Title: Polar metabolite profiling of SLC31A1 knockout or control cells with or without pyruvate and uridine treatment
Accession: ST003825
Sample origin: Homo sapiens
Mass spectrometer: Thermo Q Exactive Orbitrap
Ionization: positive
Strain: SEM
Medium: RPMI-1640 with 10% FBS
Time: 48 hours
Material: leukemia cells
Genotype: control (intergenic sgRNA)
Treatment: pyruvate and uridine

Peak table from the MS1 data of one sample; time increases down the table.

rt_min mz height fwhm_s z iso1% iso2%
2.28 868.670 5.1e4 10 - - -
2.30 198.149 2.8e5 10 - - -
2.30 133.076 2.8e5 18 - - -
2.30 446.991 2.7e5 9 - - -
2.30 174.149 2.1e5 15 - - -
2.30 370.045 2.0e5 18 - - -
2.30 870.988 2.0e5 7 - - -
2.30 439.026 1.9e5 22 - - -
2.30 365.007 1.9e5 12 - - -
2.30 227.102 1.8e5 52 - - -
2.30 369.037 1.7e5 12 - - -
2.30 409.029 1.4e5 22 - - -
2.30 528.180 1.4e5 9 - - -
2.30 361.049 1.2e5 10 - - -
2.30 367.004 1.2e5 16 - - -
2.30 355.171 1.1e5 31 - - -
2.30 216.159 9.5e4 15 - - -
2.30 336.064 9.3e4 9 - - -
2.30 165.102 8.5e4 30 - - -
2.30 240.063 8.0e4 7 - - -
2.30 219.057 8.0e4 16 - - -
2.30 283.072 7.5e4 15 - - -
2.30 194.085 7.2e4 24 - - -
2.30 158.117 6.5e4 37 - - -
2.30 142.123 6.0e4 33 - - -
2.30 870.685 5.9e4 40 - - -
2.30 186.112 5.7e4 12 - - -
2.30 156.102 5.7e4 28 - - -
2.33 196.097 2.2e5 22 - - -
2.33 398.045 1.9e5 33 - - -
2.33 178.097 1.8e5 34 - - -
2.33 423.150 1.7e5 27 - - -
2.33 211.108 1.7e5 22 - - -
2.33 405.139 1.4e5 36 - - -
2.33 462.966 1.2e5 16 - - -
2.33 421.016 1.0e5 36 - - -
2.33 568.989 9.0e4 37 - - -
2.33 287.232 7.0e4 20 - - -
2.33 184.169 6.5e4 13 - - -
2.35 394.068 1.5e5 24 - - -
